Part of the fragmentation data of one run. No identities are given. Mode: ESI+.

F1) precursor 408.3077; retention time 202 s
266.172 ... 20%, 250.178 ... 100%, 248.162 ... 11%, 236.161 ... 12%, 221.175 ... 23%, 220.167 ... 5%,
206.151 ... 14%, 192.136 ... 17%, 178.121 ... 17%, 164.105 ... 18%, 150.089 ... 16%, 136.073 ... 13%,
122.058 ... 6%, 108.042 ... 8%, 94.027 ... 33%, 89.060 ... 5%, 87.045 ... 5%, 81.019 ... 77%

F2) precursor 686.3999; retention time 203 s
362.303 ... 5%, 301.073 ... 100%, 266.172 ... 15%, 250.177 ... 51%, 248.163 ... 4%, 236.162 ... 11%,
221.175 ... 23%, 220.167 ... 5%, 206.151 ... 8%, 192.136 ... 6%, 178.120 ... 7%, 164.105 ... 6%,
150.089 ... 4%, 136.073 ... 4%, 122.058 ... 4%, 94.027 ... 11%, 89.060 ... 7%, 81.019 ... 30%

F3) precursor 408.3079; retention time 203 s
266.173 ... 24%, 250.204 ... 5%, 250.178 ... 100%, 248.163 ... 10%, 236.162 ... 9%, 221.175 ... 25%,
206.152 ... 15%, 192.136 ... 10%, 178.120 ... 21%, 164.104 ... 17%, 150.089 ... 19%, 136.073 ... 12%,
122.058 ... 9%, 108.042 ... 12%, 94.027 ... 36%, 89.060 ... 6%, 86.097 ... 5%, 81.019 ... 82%

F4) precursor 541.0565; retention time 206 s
271.031 ... 74%, 156.011 ... 100%, 116.028 ... 4%, 108.045 ... 20%, 92.050 ... 7%

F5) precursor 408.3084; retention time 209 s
362.302 ... 4%, 266.172 ... 24%, 250.178 ... 100%, 248.163 ... 9%, 236.162 ... 13%, 221.175 ... 24%,
220.167 ... 5%, 206.151 ... 16%, 192.136 ... 15%, 178.120 ... 18%, 164.105 ... 19%, 150.089 ... 17%,
136.073 ... 11%, 122.057 ... 7%, 108.042 ... 6%, 95.035 ... 4%, 94.027 ... 37%, 81.019 ... 81%

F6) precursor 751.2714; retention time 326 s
751.272 ... 20%, 561.192 ... 12%, 493.165 ... 30%, 475.157 ... 18%, 407.129 ... 46%, 389.118 ... 47%,
367.139 ... 9%, 321.092 ... 53%, 303.082 ... 72%, 281.101 ... 13%, 277.066 ... 9%, 235.055 ... 67%,
217.045 ... 100%, 195.063 ... 6%, 184.074 ... 11%, 149.019 ... 57%, 131.008 ... 47%, 89.060 ... 13%

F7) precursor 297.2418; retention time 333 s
297.241 ... 60%, 279.232 ... 100%, 261.221 ... 16%, 221.190 ... 11%, 135.117 ... 21%, 123.117 ... 13%,
123.081 ... 11%, 121.102 ... 23%, 111.080 ... 11%, 109.101 ... 38%, 107.086 ... 16%, 97.102 ... 13%,
97.065 ... 10%, 95.086 ... 68%, 95.050 ... 22%, 93.070 ... 14%, 83.086 ... 18%, 81.070 ... 55%

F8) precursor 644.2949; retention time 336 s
314.138 ... 33%, 286.107 ... 43%, 268.096 ... 100%

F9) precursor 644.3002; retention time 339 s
314.138 ... 35%, 286.107 ... 61%, 268.096 ... 100%

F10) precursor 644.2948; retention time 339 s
314.138 ... 34%, 286.107 ... 58%, 268.096 ... 100%

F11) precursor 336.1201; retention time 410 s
336.120 ... 100%, 308.089 ... 2%, 295.310 ... 4%, 263.244 ... 1%, 226.951 ... 8%, 158.964 ... 12%,
138.091 ... 1%, 95.987 ... 1%, 90.977 ... 20%, 89.896 ... 1%

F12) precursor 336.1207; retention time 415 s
336.120 ... 100%, 308.089 ... 3%, 295.311 ... 36%, 226.952 ... 8%, 171.188 ... 1%, 158.964 ... 14%,
130.132 ... 1%, 117.947 ... 1%, 101.914 ... 1%, 90.977 ... 21%, 85.102 ... 1%

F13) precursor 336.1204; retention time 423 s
336.121 ... 100%, 308.089 ... 3%, 295.312 ... 4%, 226.951 ... 12%, 158.964 ... 18%, 119.062 ... 1%,
90.977 ... 29%, 89.060 ... 1%

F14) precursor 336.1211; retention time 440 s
336.120 ... 100%, 308.088 ... 2%, 226.952 ... 23%, 158.964 ... 40%, 90.977 ... 46%

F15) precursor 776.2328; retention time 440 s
429.089 ... 19%, 373.082 ... 9%, 371.101 ... 22%, 359.028 ... 62%, 355.070 ... 100%, 342.997 ... 6%,
341.018 ... 7%, 303.021 ... 8%, 299.062 ... 97%, 297.084 ... 6%, 285.010 ... 70%, 281.051 ... 13%,
268.978 ... 18%, 225.043 ... 28%, 223.064 ... 31%, 167.055 ... 27%, 149.045 ... 19%, 91.058 ... 69%

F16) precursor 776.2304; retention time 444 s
429.088 ... 22%, 373.081 ... 8%, 371.101 ... 24%, 359.028 ... 62%, 355.070 ... 100%, 342.998 ... 8%,
303.020 ... 8%, 299.061 ... 74%, 297.082 ... 8%, 285.010 ... 52%, 281.051 ... 13%, 268.978 ... 16%,
227.023 ... 7%, 225.043 ... 29%, 223.064 ... 29%, 167.055 ... 25%, 149.045 ... 20%, 91.058 ... 64%

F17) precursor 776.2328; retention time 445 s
429.089 ... 21%, 373.081 ... 8%, 371.101 ... 24%, 359.028 ... 64%, 355.070 ... 100%, 341.018 ... 7%,
303.021 ... 8%, 299.062 ... 90%, 297.082 ... 9%, 285.010 ... 61%, 281.050 ... 11%, 268.978 ... 16%,
227.023 ... 8%, 225.043 ... 28%, 223.064 ... 31%, 167.055 ... 23%, 149.045 ... 16%, 91.058 ... 71%

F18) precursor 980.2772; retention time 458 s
443.421 ... 5%, 429.086 ... 24%, 415.037 ... 9%, 359.028 ... 46%, 355.070 ... 26%, 344.978 ... 11%,
342.997 ... 7%, 341.016 ... 7%, 299.062 ... 100%, 285.011 ... 13%, 281.052 ... 14%, 239.095 ... 42%,
227.022 ... 9%, 225.043 ... 36%, 221.085 ... 12%, 167.056 ... 37%, 149.045 ... 22%, 91.058 ... 45%

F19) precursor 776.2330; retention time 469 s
429.089 ... 24%, 373.080 ... 13%, 371.101 ... 25%, 359.029 ... 57%, 355.070 ... 100%, 341.019 ... 10%,
303.021 ... 9%, 299.062 ... 88%, 297.083 ... 10%, 285.010 ... 59%, 281.051 ... 14%, 268.978 ... 21%,
227.022 ... 7%, 225.043 ... 28%, 223.064 ... 30%, 167.055 ... 24%, 149.045 ... 16%, 91.058 ... 63%

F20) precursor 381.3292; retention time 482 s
381.329 ... 100%, 365.298 ... 4%, 363.319 ... 6%, 359.959 ... 1%, 347.287 ... 2%, 345.273 ... 1%,
184.889 ... 1%, 155.838 ... 1%, 147.022 ... 1%, 145.043 ... 17%, 131.027 ... 2%, 129.048 ... 11%,
113.017 ... 1%, 95.016 ... 1%

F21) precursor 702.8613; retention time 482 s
430.914 ... 6%, 362.926 ... 20%, 294.939 ... 5%, 226.951 ... 100%, 158.964 ... 43%, 90.977 ... 31%

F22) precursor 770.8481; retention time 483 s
430.913 ... 13%, 362.926 ... 24%, 294.939 ... 4%, 226.951 ... 100%, 185.077 ... 2%, 184.073 ... 21%,
158.964 ... 37%, 90.977 ... 25%, 86.097 ... 3%

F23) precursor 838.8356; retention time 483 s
430.913 ... 28%, 387.095 ... 2%, 362.926 ... 38%, 315.058 ... 3%, 294.939 ... 4%, 293.891 ... 2%,
251.222 ... 2%, 232.131 ... 3%, 226.951 ... 100%, 184.073 ... 6%, 178.959 ... 2%, 158.964 ... 33%,
90.977 ... 23%, 89.060 ... 6%

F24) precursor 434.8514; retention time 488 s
391.105 ... 2%, 288.922 ... 38%, 228.898 ... 2%, 220.934 ... 91%, 193.889 ... 3%, 90.977 ... 100%

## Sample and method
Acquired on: Q Exactive
Method: positive mode
Run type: pooled QC
Data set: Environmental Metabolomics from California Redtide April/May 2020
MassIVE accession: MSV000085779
